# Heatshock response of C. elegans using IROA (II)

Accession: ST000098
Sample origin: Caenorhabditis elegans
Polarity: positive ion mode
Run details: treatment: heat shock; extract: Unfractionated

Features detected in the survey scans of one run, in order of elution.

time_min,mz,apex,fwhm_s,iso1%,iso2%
4.65,146.0601,5.1e6,3,-,-
4.65,595.2015,4.4e6,2,-,-
4.65,169.1253,4.2e6,3,-,-
4.65,391.1110,3.8e6,3,-,-
4.65,597.2081,3.2e6,3,42,16
4.65,211.1174,3.0e6,3,-,-
4.65,210.1140,3.0e6,3,-,-
4.65,585.1677,3.0e6,3,-,-
4.65,584.1646,2.9e6,2,-,-
4.65,155.0903,2.8e6,3,-,-
4.65,420.2241,2.7e6,2,-,-
4.65,160.0951,2.7e6,3,-,-
4.65,192.0841,2.6e6,2,-,-
4.65,168.1219,2.6e6,3,-,-
4.65,144.0809,2.5e6,3,-,-
4.65,147.0634,2.3e6,3,-,-
4.65,594.1980,2.2e6,3,-,-
4.65,390.1078,2.2e6,3,-,-
4.65,607.2416,2.1e6,2,63,-
4.65,126.0920,2.1e6,3,-,-
4.65,130.0650,1.9e6,4,-,-
4.65,586.1712,1.9e6,2,57,-
4.65,217.1307,1.9e6,3,-,-
4.65,410.1906,1.6e6,2,-,-
4.65,120.0445,1.4e7,4,-,-
4.65,127.0679,1.2e7,4,-,-
4.65,83.0604,8.9e6,20,-,-
4.65,250.5791,8.2e6,3,49,-
4.65,250.0774,7.5e6,3,-,-
4.65,500.1511,4.8e6,3,-,-
4.65,499.1477,4.5e6,3,-,-
4.65,260.1110,3.8e6,3,-,-
4.65,259.6093,3.1e6,3,-,-
4.65,501.1544,2.8e6,3,33,-
4.65,327.1484,2.4e6,3,-,-
4.65,519.2149,2.4e6,3,-,-
4.65,260.6127,2.3e6,3,-,-
4.65,226.1649,2.1e6,11,-,-
4.65,518.2114,1.9e6,3,-,-
4.65,139.0951,1.7e6,3,-,-
4.66,237.1233,2.6e6,3,-,-
4.66,246.1535,2.6e6,3,25,29
4.66,259.1076,2.4e6,2,-,-
4.68,163.0423,1.1e7,3,-,-
4.68,169.0625,8.3e6,3,-,-
4.68,164.0457,5.7e6,3,-,-
4.68,299.0808,4.6e6,3,-,-
4.68,168.0592,4.5e6,3,-,-
4.68,310.1176,3.5e6,3,-,-
4.68,309.1143,3.0e6,3,-,-
4.69,283.1750,1.6e7,3,14,2
4.69,305.1569,8.4e6,3,12,-
4.69,321.0628,1.8e6,3,-,-
4.69,328.2329,3.3e6,3,15,-
4.70,153.1023,8.2e6,3,9,-
4.70,89.5067,3.7e6,18,-,-
4.71,81.5205,3.5e6,2,-,-
4.71,102.0339,1.7e7,8,-,-
4.72,282.0972,7.3e6,3,-,-
4.72,283.1006,4.6e6,3,-,-
4.72,294.1374,3.2e6,3,-,-
4.72,295.1408,3.1e6,3,-,-
4.72,293.1340,2.0e6,3,-,-
4.73,300.1078,2.0e6,3,-,-
4.74,100.0758,1.4e7,12,-,-
4.74,293.1908,1.8e6,3,37,-
4.76,314.1809,2.3e6,4,12,-
4.77,209.1384,6.0e6,11,-,-
4.82,282.0972,1.3e7,3,-,-
4.82,283.1006,8.1e6,4,-,-
4.82,294.1374,6.5e6,3,-,-
4.82,295.1408,5.9e6,3,-,-
4.82,293.1340,3.9e6,3,-,-
4.82,89.5067,3.7e6,6,-,-
4.82,284.1039,2.7e6,3,19,9
4.82,292.1307,2.2e6,3,-,-
4.82,225.1097,2.0e6,13,-,-
4.83,158.0965,2.6e6,8,10,-
4.83,244.1544,7.4e6,3,-,-
4.83,256.1945,6.0e6,3,-,-
4.83,255.1912,4.9e6,3,-,-
4.83,245.1577,4.7e6,3,27,5
4.83,254.1879,2.1e6,3,-,-
4.84,102.0339,1.9e7,12,-,-
4.85,230.1676,2.2e6,3,27,-
4.85,223.1441,2.1e6,3,-,-
4.86,89.5068,4.1e6,4,-,-
4.86,111.0203,4.0e6,48,-,-
4.86,110.5218,2.1e6,15,-,-
4.87,130.1592,6.1e6,19,-,-
4.87,227.1754,3.2e6,3,12,-
4.87,155.1067,2.1e6,14,-,-
4.88,81.5206,3.6e6,7,-,-
4.88,141.0911,2.0e6,30,-,-
4.89,122.0512,4.0e6,1,-,-
4.90,322.0900,8.3e6,3,-,-
4.90,323.0934,5.3e6,3,33,7
4.90,334.1303,4.7e6,3,-,-
4.90,335.1336,4.3e6,3,-,-
4.90,333.1269,2.5e6,3,-,-
